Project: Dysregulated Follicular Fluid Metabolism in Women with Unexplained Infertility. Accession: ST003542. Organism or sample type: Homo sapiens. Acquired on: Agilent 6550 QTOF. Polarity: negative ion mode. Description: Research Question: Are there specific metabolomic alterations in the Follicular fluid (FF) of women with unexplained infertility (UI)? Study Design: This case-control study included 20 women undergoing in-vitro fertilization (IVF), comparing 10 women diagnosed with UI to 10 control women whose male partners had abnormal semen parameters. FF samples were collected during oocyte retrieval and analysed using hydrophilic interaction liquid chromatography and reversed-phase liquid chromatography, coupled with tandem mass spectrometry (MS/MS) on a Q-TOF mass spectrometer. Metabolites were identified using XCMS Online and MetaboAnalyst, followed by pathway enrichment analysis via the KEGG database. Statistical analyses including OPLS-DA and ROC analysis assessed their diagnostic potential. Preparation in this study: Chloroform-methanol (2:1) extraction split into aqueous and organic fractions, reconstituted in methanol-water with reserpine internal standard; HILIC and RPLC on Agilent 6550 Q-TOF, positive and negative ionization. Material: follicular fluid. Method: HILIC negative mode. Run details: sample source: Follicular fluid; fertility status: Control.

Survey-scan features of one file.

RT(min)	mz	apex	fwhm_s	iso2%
5.45	571.324	2.6e3	25	-
5.45	309.114	2.3e3	29	-
5.45	169.011	2.3e3	46	-
5.46	197.804	5.6e4	43	-
5.46	111.006	3.0e4	38	-
5.46	309.004	6.7e3	27	-
5.46	231.027	4.5e3	22	-
5.46	861.540	4.0e3	8	-
5.46	485.217	3.6e3	44	-
5.46	173.005	3.4e3	40	-
5.46	543.292	2.4e3	21	-
5.46	397.166	2.3e3	23	-
5.46	130.990	1.8e3	30	-
5.50	353.044	4.3e4	7	-
5.54	375.024	1.8e3	9	-
5.65	238.927	5.2e3	18	-
5.70	112.983	4.1e4	16	-
5.70	248.962	3.4e4	11	-
5.70	316.943	2.4e4	14	-
5.70	384.930	1.5e4	14	-
5.70	452.916	1.1e4	14	-
5.70	180.969	9.9e3	16	-
5.70	102.954	7.7e3	20	-
5.70	520.903	7.0e3	14	-
5.70	306.914	6.4e3	18	-
5.70	588.890	5.2e3	11	-
5.70	442.887	3.6e3	16	-
5.70	656.876	2.6e3	14	-
5.70	510.874	2.4e3	16	-
5.70	578.860	2.1e3	16	-
5.70	308.912	2.0e3	16	-
5.72	374.901	3.7e3	16	-
5.72	104.951	2.4e3	21	-
5.80	448.300	2.1e3	8	-
5.88	164.068	1.4e4	10	-
5.88	232.055	4.7e3	11	-
5.90	198.071	3.0e3	10	-
5.93	130.084	8.9e3	14	-
5.93	202.050	3.2e3	7	-
5.93	291.097	1.8e3	7	-
